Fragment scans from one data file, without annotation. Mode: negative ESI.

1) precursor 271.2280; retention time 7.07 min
• 225.2224 (277)
• 271.2280 (1000)

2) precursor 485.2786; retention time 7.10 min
• 96.9602 (150)
• 485.2785 (1000)

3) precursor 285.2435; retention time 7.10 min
• 285.2434 (1000)

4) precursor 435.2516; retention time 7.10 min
• 435.2513 (1000)

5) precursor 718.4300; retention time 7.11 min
• 718.4299 (1000)

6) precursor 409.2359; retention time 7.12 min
• 78.9590 (184)
• 152.9960 (1000)
• 409.2334 (543)

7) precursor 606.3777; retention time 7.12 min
• 606.3776 (1000)

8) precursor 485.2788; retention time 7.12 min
• 96.9601 (157)
• 485.2787 (1000)

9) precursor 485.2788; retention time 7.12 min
• 96.9603 (162)
• 485.2784 (1000)

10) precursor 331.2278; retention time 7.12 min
• 287.2381 (946)
• 331.2283 (1000)

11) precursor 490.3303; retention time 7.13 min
• 454.3539 (304)
• 490.3303 (1000)

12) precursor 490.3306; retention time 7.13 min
• 454.3542 (379)
• 490.3317 (1000)

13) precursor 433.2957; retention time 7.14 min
• 433.2957 (1000)

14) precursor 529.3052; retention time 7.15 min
• 96.9602 (147)
• 529.3057 (1000)

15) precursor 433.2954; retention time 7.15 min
• 78.9588 (72)
• 152.9958 (375)
• 345.3161 (104)
• 389.3062 (223)
• 433.2963 (1000)

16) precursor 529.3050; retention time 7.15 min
• 96.9601 (134)
• 529.3057 (1000)

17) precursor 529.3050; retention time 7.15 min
• 96.9601 (162)
• 529.3057 (1000)

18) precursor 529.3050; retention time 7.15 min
• 96.9601 (177)
• 529.3055 (1000)

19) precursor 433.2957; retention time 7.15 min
• 78.9589 (79)
• 152.9960 (420)
• 345.3166 (95)
• 389.3065 (212)
• 433.2966 (1000)

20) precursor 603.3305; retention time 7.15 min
• 603.3303 (1000)

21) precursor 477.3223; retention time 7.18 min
• 59.0135 (540)
• 459.3124 (302)
• 477.3256 (1000)

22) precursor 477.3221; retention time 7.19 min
• 473.3273 (126)
• 477.3221 (1000)

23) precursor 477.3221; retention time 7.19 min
• 59.0135 (1000)
• 477.3287 (439)

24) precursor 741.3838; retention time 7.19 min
• 741.3840 (1000)

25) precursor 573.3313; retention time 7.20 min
• 96.9601 (154)
• 573.3319 (1000)

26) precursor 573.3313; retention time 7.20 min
• 96.9602 (149)
• 573.3318 (1000)

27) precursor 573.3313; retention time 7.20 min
• 96.9601 (148)
• 573.3321 (1000)

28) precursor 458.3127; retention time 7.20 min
• 458.3127 (1000)

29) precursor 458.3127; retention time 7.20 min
• 253.2540 (35)
• 299.2594 (36)
• 340.2859 (48)
• 416.3016 (35)
• 458.3123 (1000)

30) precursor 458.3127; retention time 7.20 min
• 59.0135 (82)
• 253.2538 (189)
• 458.3122 (1000)

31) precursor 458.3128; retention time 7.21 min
• 253.2538 (31)
• 299.2594 (37)
• 340.2861 (50)
• 416.3024 (34)
• 458.3129 (1000)

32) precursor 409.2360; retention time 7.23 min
• 409.2360 (1000)

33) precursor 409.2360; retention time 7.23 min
• 78.9590 (262)
• 152.9960 (1000)
• 409.2338 (699)

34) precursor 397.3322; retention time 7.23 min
• 397.3322 (1000)

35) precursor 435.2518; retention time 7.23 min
• 435.2514 (1000)

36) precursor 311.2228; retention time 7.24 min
• 307.2276 (32)
• 311.2227 (1000)

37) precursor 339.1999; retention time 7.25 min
• 339.2002 (1000)
• 339.2904 (50)

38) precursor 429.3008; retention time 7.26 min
• 429.3008 (1000)

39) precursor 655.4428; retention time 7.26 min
• 429.3008 (215)
• 430.3041 (63)
• 655.4428 (1000)

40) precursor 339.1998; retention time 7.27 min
• 295.2643 (58)
• 339.2007 (1000)

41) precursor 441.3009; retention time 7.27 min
• 323.2744 (499)
• 441.3053 (1000)

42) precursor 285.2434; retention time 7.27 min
• 285.2434 (1000)

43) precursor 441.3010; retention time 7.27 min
• 323.2745 (1000)
• 441.3047 (604)

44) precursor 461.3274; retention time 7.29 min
• 461.3274 (1000)

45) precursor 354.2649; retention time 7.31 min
• 354.2650 (1000)

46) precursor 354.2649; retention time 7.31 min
• 84.0453 (1000)
• 354.2648 (969)

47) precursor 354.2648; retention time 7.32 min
• 84.0453 (1000)
• 354.2651 (954)

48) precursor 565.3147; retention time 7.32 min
• 565.3148 (1000)

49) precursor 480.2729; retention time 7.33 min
• 78.9589 (396)
• 152.9959 (342)
• 255.2332 (1000)
• 283.2643 (234)
• 480.2691 (636)

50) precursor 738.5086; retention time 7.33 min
• 78.9589 (28)
• 140.0119 (29)
• 279.2332 (1000)
• 476.2789 (38)
• 738.5136 (573)

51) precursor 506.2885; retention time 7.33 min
• 506.2886 (1000)
